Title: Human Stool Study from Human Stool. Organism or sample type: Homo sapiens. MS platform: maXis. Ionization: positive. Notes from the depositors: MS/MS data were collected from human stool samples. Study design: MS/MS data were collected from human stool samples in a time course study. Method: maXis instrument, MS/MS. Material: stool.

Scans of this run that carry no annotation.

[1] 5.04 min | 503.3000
-----
103.056 (0.12)
110.071 (0.27)
120.081 (0.41)
129.102 (1.00)
159.088 (0.14)
173.127 (0.46)
184.106 (0.13)
185.164 (0.97)
201.124 (0.25)
209.092 (0.18)
209.135 (0.14)
213.157 (0.29)
226.118 (0.31)
233.164 (0.15)
244.128 (0.73)
258.158 (0.16)
261.158 (0.15)
316.147 (0.22)
357.211 (0.13)
373.188 (0.17)
391.198 (0.23)
444.247 (0.15)
-----

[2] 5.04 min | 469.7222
-----
110.071 (0.41)
119.049 (0.10)
120.081 (0.50)
129.102 (0.19)
136.075 (1.00)
137.079 (0.11)
162.105 (0.12)
166.061 (0.22)
166.084 (0.13)
173.128 (0.11)
187.144 (0.13)
201.120 (0.08)
207.121 (0.11)
235.117 (0.45)
236.119 (0.11)
244.129 (0.10)
257.137 (0.20)
283.141 (0.28)
344.168 (0.09)
345.180 (0.46)
346.185 (0.11)
382.185 (0.08)
-----

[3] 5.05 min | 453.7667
-----
107.049 (0.13)
110.072 (0.13)
120.082 (0.49)
129.103 (1.00)
130.107 (0.14)
157.132 (0.80)
158.138 (0.13)
162.102 (0.13)
173.128 (0.60)
180.105 (0.19)
183.113 (0.13)
185.127 (0.22)
201.124 (0.26)
209.098 (0.22)
214.135 (0.14)
226.118 (0.58)
244.128 (0.41)
245.124 (0.15)
269.131 (0.13)
294.182 (0.13)
316.155 (0.20)
330.179 (0.20)
-----

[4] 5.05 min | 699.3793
-----
110.073 (0.18)
120.082 (0.10)
129.101 (0.06)
133.086 (0.21)
155.072 (0.07)
156.077 (0.06)
175.099 (0.07)
177.112 (0.12)
186.123 (0.08)
201.117 (0.07)
209.102 (0.07)
212.100 (0.09)
229.114 (0.07)
237.129 (0.08)
393.211 (0.08)
437.238 (0.08)
491.270 (0.06)
525.294 (0.07)
696.369 (0.20)
696.866 (0.07)
697.342 (0.08)
699.374 (1.00)
-----

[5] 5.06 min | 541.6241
-----
110.072 (0.96)
120.081 (0.43)
129.102 (0.14)
132.102 (0.21)
138.065 (0.18)
164.117 (0.32)
165.122 (0.10)
169.096 (0.08)
180.102 (0.08)
192.112 (0.10)
209.139 (1.00)
210.141 (0.08)
226.117 (0.12)
227.101 (0.11)
237.133 (0.37)
238.133 (0.10)
244.098 (0.08)
287.148 (0.08)
334.149 (0.21)
341.142 (0.10)
352.161 (0.20)
498.248 (0.07)
-----

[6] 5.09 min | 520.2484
-----
110.072 (0.29)
120.081 (0.22)
136.076 (0.51)
162.102 (0.05)
166.061 (0.15)
174.091 (0.11)
192.101 (0.19)
193.098 (0.08)
207.124 (0.14)
219.111 (0.05)
235.118 (0.47)
236.121 (0.05)
237.123 (1.00)
238.126 (0.13)
257.139 (0.22)
265.118 (0.11)
283.144 (0.06)
285.134 (0.19)
364.176 (0.08)
382.186 (0.16)
400.160 (0.10)
497.212 (0.05)
-----

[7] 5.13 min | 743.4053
-----
110.074 (0.16)
120.083 (0.08)
129.104 (0.15)
133.087 (0.12)
159.090 (0.10)
173.085 (0.07)
177.114 (0.14)
187.108 (0.10)
187.144 (0.21)
251.150 (0.08)
253.129 (0.09)
261.136 (0.07)
270.184 (0.07)
313.168 (0.08)
481.267 (0.12)
525.289 (0.10)
597.326 (0.08)
740.398 (0.13)
740.901 (0.08)
741.397 (0.16)
741.900 (0.07)
743.402 (1.00)
-----

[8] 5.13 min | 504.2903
-----
110.070 (0.17)
120.082 (0.57)
129.101 (0.42)
159.091 (0.13)
173.128 (1.00)
174.129 (0.23)
191.119 (0.15)
201.125 (0.27)
209.096 (0.14)
226.118 (0.35)
233.152 (0.19)
235.117 (0.18)
237.120 (0.14)
244.128 (0.36)
258.155 (0.13)
286.167 (0.13)
301.152 (0.14)
316.152 (0.14)
345.145 (0.13)
373.189 (0.17)
391.193 (0.17)
392.198 (0.12)
-----

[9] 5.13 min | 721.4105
-----
110.072 (0.69)
120.082 (1.00)
129.104 (0.73)
130.066 (0.39)
133.086 (0.94)
136.074 (0.47)
177.110 (0.44)
187.108 (0.60)
201.125 (0.53)
212.110 (0.51)
213.160 (0.42)
221.137 (0.48)
237.132 (0.46)
258.105 (0.59)
372.153 (0.49)
375.195 (0.37)
437.235 (0.54)
468.250 (0.46)
540.264 (0.41)
703.365 (0.38)
718.385 (0.57)
718.874 (0.50)
-----

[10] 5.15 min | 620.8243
-----
120.081 (0.41)
129.104 (0.12)
173.128 (0.04)
199.108 (0.10)
209.102 (0.07)
212.104 (0.06)
215.136 (0.05)
217.118 (1.00)
218.123 (0.15)
226.117 (0.06)
233.166 (0.05)
243.134 (0.10)
244.127 (0.07)
251.118 (0.04)
260.086 (0.05)
311.142 (0.07)
364.189 (0.05)
382.209 (0.12)
399.238 (0.05)
452.214 (0.04)
513.250 (0.05)
540.005 (0.04)
-----

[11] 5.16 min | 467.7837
-----
110.072 (0.20)
120.081 (0.44)
126.091 (0.18)
129.104 (0.81)
136.076 (0.39)
156.077 (0.19)
166.065 (0.18)
173.128 (1.00)
180.103 (0.27)
181.097 (0.24)
185.166 (0.56)
201.122 (0.20)
209.095 (0.41)
213.160 (0.19)
226.120 (0.66)
231.150 (0.14)
235.118 (0.21)
244.129 (0.54)
276.174 (0.19)
283.142 (0.17)
345.180 (0.66)
391.198 (0.21)
-----

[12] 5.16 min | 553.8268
-----
110.073 (0.29)
120.080 (0.63)
121.086 (0.17)
128.105 (0.17)
129.103 (0.51)
136.076 (0.26)
141.103 (0.23)
173.128 (1.00)
180.102 (0.30)
181.106 (0.21)
185.164 (0.20)
199.180 (0.41)
201.123 (0.32)
209.104 (0.23)
209.139 (0.18)
213.163 (0.32)
227.175 (0.48)
231.169 (0.18)
244.129 (0.23)
283.141 (0.23)
298.140 (0.17)
326.243 (0.19)
-----

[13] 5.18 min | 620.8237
-----
120.081 (0.46)
121.083 (0.08)
129.103 (0.11)
173.127 (0.07)
181.105 (0.07)
185.164 (0.09)
199.107 (0.07)
209.104 (0.15)
209.137 (0.07)
215.138 (0.09)
217.118 (1.00)
218.120 (0.12)
219.124 (0.07)
237.131 (0.07)
243.131 (0.07)
244.133 (0.07)
245.079 (0.07)
260.085 (0.09)
364.186 (0.06)
382.210 (0.08)
399.235 (0.12)
540.006 (0.08)
-----

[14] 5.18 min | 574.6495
-----
110.072 (0.96)
111.075 (0.09)
118.088 (0.07)
120.082 (0.19)
129.103 (0.12)
138.066 (0.10)
164.119 (0.36)
169.094 (0.09)
199.107 (0.09)
209.101 (0.09)
209.140 (1.00)
210.142 (0.16)
212.103 (0.08)
231.171 (0.25)
237.134 (0.74)
238.135 (0.09)
290.162 (0.08)
334.151 (0.28)
341.146 (0.11)
352.161 (0.28)
353.169 (0.08)
540.778 (0.08)
-----

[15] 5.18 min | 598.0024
-----
110.073 (0.35)
120.082 (0.49)
129.102 (0.96)
157.097 (0.34)
161.090 (0.32)
169.098 (0.25)
173.128 (0.50)
185.092 (0.29)
185.164 (1.00)
189.086 (0.25)
201.122 (0.39)
205.119 (0.39)
209.099 (0.34)
213.159 (0.53)
226.115 (0.31)
233.163 (0.30)
244.130 (0.52)
270.146 (0.53)
276.171 (0.26)
357.220 (0.26)
363.194 (0.28)
467.187 (0.25)
-----

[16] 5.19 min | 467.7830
-----
103.055 (0.19)
110.072 (0.41)
120.082 (0.78)
121.086 (0.20)
129.103 (1.00)
132.101 (0.18)
136.076 (0.57)
173.128 (0.82)
185.167 (0.44)
186.127 (0.19)
201.122 (0.32)
209.092 (0.24)
226.117 (0.69)
235.123 (0.24)
244.127 (0.63)
283.142 (0.21)
297.163 (0.21)
300.181 (0.41)
330.181 (0.22)
345.182 (0.58)
386.242 (0.26)
391.196 (0.19)
-----

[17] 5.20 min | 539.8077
-----
110.071 (0.14)
118.087 (0.24)
120.081 (0.27)
129.102 (0.57)
153.101 (0.11)
159.112 (0.42)
171.114 (0.13)
173.127 (1.00)
187.107 (0.11)
201.122 (0.36)
209.092 (0.11)
217.151 (0.13)
226.117 (0.26)
228.131 (0.09)
233.162 (0.15)
244.128 (0.50)
258.152 (0.08)
261.157 (0.20)
316.149 (0.15)
373.186 (0.10)
391.195 (0.11)
444.241 (0.09)
-----

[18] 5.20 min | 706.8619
-----
120.081 (0.40)
121.082 (0.08)
157.132 (0.11)
171.112 (0.33)
185.090 (0.10)
185.127 (0.11)
199.106 (0.46)
203.100 (0.14)
210.112 (0.13)
221.112 (0.30)
231.093 (0.14)
269.117 (0.09)
282.142 (0.21)
283.143 (0.10)
300.152 (0.24)
301.158 (0.09)
318.163 (1.00)
319.166 (0.22)
360.695 (0.08)
382.210 (0.08)
465.231 (0.12)
470.261 (0.10)
-----

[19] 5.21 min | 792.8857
-----
110.070 (0.04)
120.081 (0.17)
129.065 (0.05)
143.117 (0.04)
199.108 (0.06)
217.117 (1.00)
218.120 (0.16)
245.126 (0.04)
256.122 (0.04)
258.104 (0.05)
277.117 (0.04)
286.179 (0.04)
329.143 (0.06)
363.199 (0.04)
364.185 (0.14)
376.173 (0.04)
425.212 (0.04)
511.244 (0.04)
511.734 (0.04)
515.236 (0.04)
554.782 (0.04)
720.316 (0.04)
-----

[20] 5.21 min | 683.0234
-----
110.073 (0.09)
120.081 (0.70)
121.084 (0.09)
129.102 (0.21)
143.117 (0.09)
171.111 (0.22)
180.100 (0.13)
185.163 (1.00)
186.165 (0.19)
191.115 (0.08)
209.101 (0.19)
213.158 (0.39)
221.127 (0.15)
237.120 (0.20)
242.149 (0.11)
251.150 (0.09)
260.085 (0.10)
270.178 (0.32)
276.131 (0.10)
288.130 (0.10)
343.158 (0.10)
523.282 (0.09)
-----

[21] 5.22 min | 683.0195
-----
110.071 (0.23)
120.080 (0.92)
121.083 (0.12)
129.101 (0.31)
171.111 (0.20)
180.099 (0.12)
185.162 (1.00)
186.165 (0.17)
191.115 (0.09)
209.101 (0.11)
213.156 (0.51)
214.160 (0.11)
221.126 (0.10)
223.150 (0.09)
237.121 (0.24)
242.148 (0.12)
251.146 (0.09)
260.085 (0.09)
270.177 (0.35)
276.129 (0.11)
341.214 (0.08)
523.280 (0.14)
-----

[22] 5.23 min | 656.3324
-----
110.070 (0.04)
120.080 (0.28)
129.102 (0.03)
157.131 (0.08)
171.110 (0.03)
185.127 (0.06)
185.162 (0.04)
199.104 (0.07)
207.107 (0.04)
213.158 (0.03)
217.115 (1.00)
218.117 (0.13)
237.122 (0.03)
245.124 (0.03)
251.112 (0.04)
269.121 (0.07)
270.123 (0.03)
346.173 (0.03)
360.688 (0.03)
364.182 (0.05)
382.198 (0.03)
470.266 (0.07)
-----

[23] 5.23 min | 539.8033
-----
110.070 (0.25)
118.086 (0.18)
120.078 (0.38)
129.100 (0.61)
136.074 (0.14)
153.098 (0.16)
159.074 (0.15)
159.112 (0.25)
173.126 (1.00)
174.126 (0.12)
187.106 (0.19)
201.121 (0.29)
210.110 (0.15)
217.109 (0.14)
217.150 (0.20)
226.115 (0.30)
233.159 (0.13)
235.109 (0.18)
237.122 (0.17)
244.125 (0.26)
261.153 (0.13)
316.144 (0.17)
-----

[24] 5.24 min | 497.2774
-----
120.080 (0.38)
129.101 (0.57)
132.100 (0.43)
155.117 (0.16)
157.130 (0.15)
159.109 (0.29)
166.083 (0.22)
171.111 (0.17)
173.126 (1.00)
174.127 (0.20)
201.120 (0.37)
202.122 (0.16)
209.094 (0.22)
219.130 (0.55)
226.114 (0.45)
233.162 (0.21)
244.125 (0.38)
254.141 (0.16)
261.154 (0.14)
373.186 (0.21)
391.191 (0.21)
444.238 (0.15)
-----

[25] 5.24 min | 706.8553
-----
110.069 (0.17)
120.078 (0.67)
129.100 (0.21)
141.097 (0.19)
156.075 (0.19)
171.108 (0.25)
183.109 (0.16)
199.104 (0.62)
209.099 (0.17)
210.108 (0.22)
217.124 (0.19)
221.108 (0.40)
226.110 (0.19)
231.094 (0.18)
232.094 (0.17)
235.111 (0.17)
282.141 (0.28)
300.151 (0.35)
301.156 (0.19)
318.159 (1.00)
319.161 (0.24)
447.225 (0.16)
-----

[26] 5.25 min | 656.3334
-----
120.080 (0.22)
157.131 (0.05)
185.125 (0.05)
199.105 (0.05)
217.115 (1.00)
218.118 (0.10)
251.111 (0.03)
269.120 (0.04)
360.689 (0.02)
364.180 (0.04)
453.239 (0.04)
470.264 (0.05)
-----

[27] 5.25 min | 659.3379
-----
120.080 (0.23)
121.083 (0.02)
157.131 (0.07)
185.125 (0.06)
199.104 (0.07)
217.115 (1.00)
218.118 (0.13)
219.119 (0.02)
226.114 (0.02)
245.124 (0.02)
251.111 (0.04)
269.120 (0.05)
364.182 (0.04)
453.240 (0.04)
470.264 (0.05)
-----

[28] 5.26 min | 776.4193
-----
120.081 (0.06)
136.074 (0.10)
169.095 (0.04)
171.144 (0.07)
185.162 (0.13)
199.141 (0.05)
205.092 (0.07)
213.155 (0.54)
214.158 (0.10)
217.112 (0.05)
263.131 (0.04)
267.200 (0.04)
284.136 (0.04)
302.144 (1.00)
303.149 (0.15)
312.223 (0.31)
313.226 (0.07)
362.202 (0.06)
465.206 (0.18)
466.208 (0.05)
475.282 (0.04)
776.427 (0.08)
-----

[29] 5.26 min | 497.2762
-----
110.071 (0.36)
120.079 (1.00)
129.101 (0.68)
130.104 (0.22)
132.100 (0.51)
147.114 (0.27)
155.117 (0.26)
159.109 (0.30)
166.082 (0.22)
169.096 (0.24)
173.125 (0.72)
174.130 (0.25)
184.074 (0.22)
194.076 (0.33)
201.120 (0.31)
209.098 (0.28)
219.134 (0.29)
244.123 (0.45)
287.181 (0.23)
373.186 (0.25)
375.197 (0.27)
398.334 (0.34)
-----

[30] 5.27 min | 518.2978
-----
110.070 (0.18)
120.079 (0.35)
126.091 (0.10)
129.100 (0.47)
136.076 (0.19)
155.113 (0.10)
167.114 (0.10)
173.125 (1.00)
174.128 (0.11)
187.103 (0.12)
201.118 (0.44)
209.088 (0.15)
211.111 (0.10)
226.114 (0.29)
233.155 (0.11)
235.114 (0.10)
237.120 (0.13)
244.122 (0.33)
261.152 (0.14)
343.163 (0.14)
345.134 (0.10)
371.209 (0.11)
-----
